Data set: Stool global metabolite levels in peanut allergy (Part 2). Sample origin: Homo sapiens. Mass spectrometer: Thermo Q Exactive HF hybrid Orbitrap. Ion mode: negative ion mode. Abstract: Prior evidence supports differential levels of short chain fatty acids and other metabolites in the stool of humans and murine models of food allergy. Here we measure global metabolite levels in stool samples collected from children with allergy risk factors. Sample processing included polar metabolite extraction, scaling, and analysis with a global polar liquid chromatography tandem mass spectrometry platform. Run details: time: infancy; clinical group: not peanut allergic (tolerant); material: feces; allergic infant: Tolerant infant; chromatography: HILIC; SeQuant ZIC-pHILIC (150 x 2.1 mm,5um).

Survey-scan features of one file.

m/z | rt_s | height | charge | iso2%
124.0006 | 7 | 3.5e4 | - | -
165.0402 | 9 | 2.2e5 | - | -
85.0284 | 9 | 1.6e5 | - | -
233.1544 | 9 | 1.2e5 | 1 | -
215.0093 | 9 | 1.2e5 | - | -
122.0240 | 9 | 1.1e5 | - | -
281.2480 | 9 | 1.1e5 | 1 | -
71.0127 | 9 | 1.1e5 | - | -
85.9986 | 9 | 9.5e4 | - | -
199.1698 | 9 | 9.2e4 | - | -
239.0592 | 9 | 8.6e4 | - | -
74.0236 | 9 | 8.3e4 | - | -
151.0393 | 9 | 8.2e4 | - | -
193.0709 | 9 | 7.3e4 | - | -
178.0865 | 9 | 6.4e4 | - | -
256.2361 | 9 | 5.8e4 | - | -
313.0782 | 9 | 5.4e4 | - | -
93.0166 | 9 | 5.2e4 | - | -
148.0431 | 9 | 4.6e4 | - | -
90.9702 | 9 | 4.5e4 | - | -
86.0237 | 9 | 4.3e4 | - | -
165.0662 | 9 | 4.3e4 | - | -
128.0703 | 9 | 4.0e4 | - | -
171.1020 | 9 | 4.0e4 | - | -
113.0347 | 9 | 3.6e4 | - | -
127.0756 | 9 | 3.5e4 | - | -
129.0913 | 10 | 1.1e5 | - | -
184.9672 | 10 | 5.4e4 | - | -
86.0236 | 10 | 5.0e4 | - | -
93.0178 | 10 | 3.8e4 | - | -
118.0500 | 10 | 3.7e4 | - | -
190.9542 | 10 | 3.6e4 | - | -
93.0003 | 12 | 1.5e5 | - | -
84.9896 | 12 | 8.0e4 | - | -
98.0237 | 14 | 2.1e5 | - | -
89.0383 | 14 | 2.1e5 | - | -
171.1384 | 14 | 1.6e5 | - | -
116.9276 | 14 | 1.3e5 | - | -
103.9980 | 15 | 4.4e4 | - | -
100.0395 | 15 | 3.8e4 | - | -
124.0397 | 17 | 7.8e4 | - | -
184.9674 | 17 | 5.3e4 | - | -
91.0052 | 18 | 3.9e4 | - | -
116.9276 | 20 | 7.2e4 | - | -
89.0380 | 20 | 6.4e4 | - | -
74.9896 | 20 | 6.3e4 | - | -
107.0355 | 20 | 3.9e4 | - | -
114.9355 | 20 | 3.6e4 | - | -
234.1689 | 23 | 1.0e5 | - | -
101.9799 | 23 | 3.4e4 | - | -
89.0387 | 24 | 7.9e4 | - | -
102.0551 | 24 | 5.2e4 | - | -
91.0389 | 31 | 8.9e4 | - | -
109.0398 | 33 | 5.5e4 | - | -
93.0179 | 33 | 3.7e4 | - | -
101.0233 | 40 | 4.9e4 | - | -
89.0386 | 42 | 4.9e4 | - | -
109.0398 | 46 | 4.2e4 | - | -
161.0449 | 49 | 3.8e4 | - | -
125.0349 | 50 | 4.7e4 | - | -
156.9425 | 53 | 4.1e4 | - | -
89.0080 | 54 | 4.8e4 | - | -
114.9355 | 54 | 4.0e4 | - | -
75.0076 | 56 | 3.5e4 | - | -
92.0243 | 58 | 3.4e4 | - | -
101.0234 | 60 | 5.1e4 | - | -
105.9351 | 60 | 3.6e4 | - | -
101.9799 | 60 | 3.5e4 | - | -
114.9354 | 60 | 3.5e4 | - | -
89.0383 | 61 | 5.0e4 | - | -
126.0165 | 61 | 4.0e4 | - | -
151.0394 | 61 | 4.0e4 | - | -
114.9355 | 65 | 3.9e4 | - | -
125.0348 | 66 | 3.6e4 | - | -
129.0913 | 67 | 4.4e4 | - | -
93.0176 | 70 | 3.9e4 | - | -
91.0388 | 71 | 7.2e4 | - | -
114.9354 | 73 | 3.9e4 | - | -
92.0243 | 74 | 3.6e4 | - | -
93.0178 | 75 | 5.0e4 | - | -
101.9799 | 75 | 3.7e4 | - | -
334.8959 | 77 | 9.6e4 | 1 | -
109.0398 | 79 | 5.2e4 | - | -
107.0354 | 79 | 4.3e4 | - | -
105.9350 | 79 | 3.6e4 | - | -
92.0242 | 81 | 4.7e4 | - | -
95.9791 | 81 | 4.4e4 | - | -
174.9854 | 81 | 3.6e4 | - | -
89.0381 | 82 | 3.9e4 | - | -
101.0233 | 86 | 3.5e4 | - | -
114.9354 | 87 | 4.7e4 | - | -
115.0392 | 87 | 3.8e4 | - | -
89.0083 | 95 | 4.3e4 | - | -
130.0866 | 96 | 1.1e5 | - | -
101.9799 | 96 | 3.5e4 | - | -
114.0551 | 96 | 3.5e4 | - | -
91.0053 | 99 | 3.6e4 | - | -
222.9144 | 100 | 4.8e4 | - | -
129.0912 | 100 | 4.8e4 | - | -
89.0083 | 100 | 4.3e4 | - | -
101.0234 | 101 | 3.8e4 | - | -
95.9792 | 101 | 3.7e4 | - | -
114.9354 | 104 | 4.5e4 | - | -
91.0053 | 106 | 3.8e4 | - | -
101.9799 | 108 | 3.9e4 | - | -
400.8675 | 109 | 9.0e4 | - | -
93.0166 | 110 | 8.1e4 | - | -
115.0392 | 110 | 3.8e4 | - | -
93.0177 | 116 | 4.6e4 | - | -
115.0392 | 117 | 4.1e4 | - | -
116.9276 | 118 | 4.7e4 | - | -
151.0393 | 118 | 3.5e4 | - | -
294.9034 | 120 | 1.5e5 | - | -
92.0205 | 120 | 1.0e5 | - | -
89.0386 | 120 | 4.2e4 | - | -
85.0284 | 120 | 3.9e4 | - | -
74.9896 | 122 | 8.3e4 | - | -
89.0080 | 122 | 4.2e4 | - | -
107.0352 | 125 | 3.9e4 | - | -
156.9425 | 129 | 5.2e4 | - | -
89.0387 | 132 | 4.2e4 | - | -
105.9350 | 132 | 3.9e4 | - | -
101.0234 | 132 | 3.9e4 | - | -
91.0369 | 132 | 3.8e4 | - | -
123.9013 | 132 | 3.7e4 | - | -
228.9315 | 134 | 2.6e5 | - | -
80.0107 | 134 | 7.8e4 | - | -
184.9674 | 135 | 1.6e5 | - | -
93.0177 | 135 | 4.6e4 | - | -
114.9354 | 135 | 4.2e4 | - | -
129.0913 | 137 | 4.5e4 | - | -
101.9799 | 137 | 4.0e4 | - | -
89.0383 | 137 | 3.8e4 | - | -
95.9791 | 138 | 4.4e4 | - | -
237.1241 | 139 | 3.4e4 | 1 | -
272.9216 | 141 | 6.5e4 | - | -
93.0177 | 141 | 5.2e4 | - | -
89.0079 | 143 | 3.6e4 | - | -
109.0398 | 145 | 5.5e4 | - | -
92.0243 | 145 | 4.7e4 | - | -
103.9979 | 146 | 7.5e4 | - | -
122.9666 | 147 | 2.6e5 | - | -
162.9595 | 147 | 1.6e5 | - | -
91.0388 | 147 | 6.5e4 | - | -
169.0976 | 147 | 5.1e4 | - | -
172.9573 | 147 | 4.4e4 | - | -
89.0385 | 147 | 3.6e4 | - | -
90.9703 | 149 | 1.9e5 | - | -
88.0393 | 150 | 5.8e4 | - | -
95.9791 | 150 | 3.7e4 | - | -
123.9012 | 160 | 5.8e4 | - | -
581.5136 | 160 | 3.6e4 | 1 | -
293.1320 | 162 | 9.0e4 | 2 | -
174.9853 | 162 | 5.1e4 | - | -
493.3347 | 162 | 4.8e4 | - | -
391.2162 | 162 | 4.2e4 | - | -
287.2300 | 162 | 3.8e4 | - | -
309.6467 | 162 | 3.7e4 | - | -
374.7025 | 163 | 8.3e4 | - | -
302.6248 | 163 | 7.4e4 | - | -
278.2252 | 163 | 7.3e4 | - | -
571.4731 | 163 | 6.0e4 | 1 | -
561.4888 | 163 | 5.7e4 | - | -
540.3003 | 163 | 5.1e4 | - | -
587.4684 | 163 | 4.9e4 | - | -
116.9335 | 163 | 4.5e4 | - | -
123.9879 | 163 | 4.2e4 | - | -
301.1296 | 165 | 1.9e5 | - | -
365.1949 | 165 | 1.3e5 | - | -
527.3042 | 165 | 1.3e5 | - | -
322.2078 | 165 | 1.1e5 | - | -
293.6114 | 165 | 1.1e5 | - | -
315.6426 | 165 | 1.0e5 | - | -
415.3577 | 165 | 9.9e4 | - | -
467.2998 | 165 | 9.7e4 | - | -
379.2103 | 165 | 9.6e4 | - | -
183.0103 | 165 | 8.2e4 | - | -
563.5041 | 165 | 7.7e4 | 1 | -
281.1224 | 165 | 7.6e4 | - | -
369.3011 | 165 | 6.8e4 | - | -
421.2257 | 165 | 6.3e4 | - | -
300.6372 | 167 | 2.6e5 | - | -
351.1799 | 167 | 2.0e5 | 2 | -
276.6360 | 167 | 2.0e5 | - | -
302.1368 | 167 | 1.8e5 | - | -
311.6927 | 167 | 1.6e5 | - | -
309.1453 | 167 | 1.6e5 | - | -
321.1737 | 167 | 1.6e5 | - | -
265.1478 | 167 | 1.5e5 | - | -
375.2084 | 167 | 1.5e5 | - | -
395.1885 | 167 | 1.4e5 | - | -
323.1686 | 167 | 1.4e5 | - | -
303.1269 | 167 | 1.4e5 | - | -
295.1294 | 167 | 1.1e5 | - | -
316.1164 | 167 | 1.0e5 | - | -
286.1058 | 167 | 1.0e5 | - | -
553.3205 | 167 | 9.6e4 | - | -
287.6159 | 167 | 7.8e4 | - | -
441.1948 | 168 | 2.8e5 | - | -
387.1839 | 168 | 2.6e5 | - | -
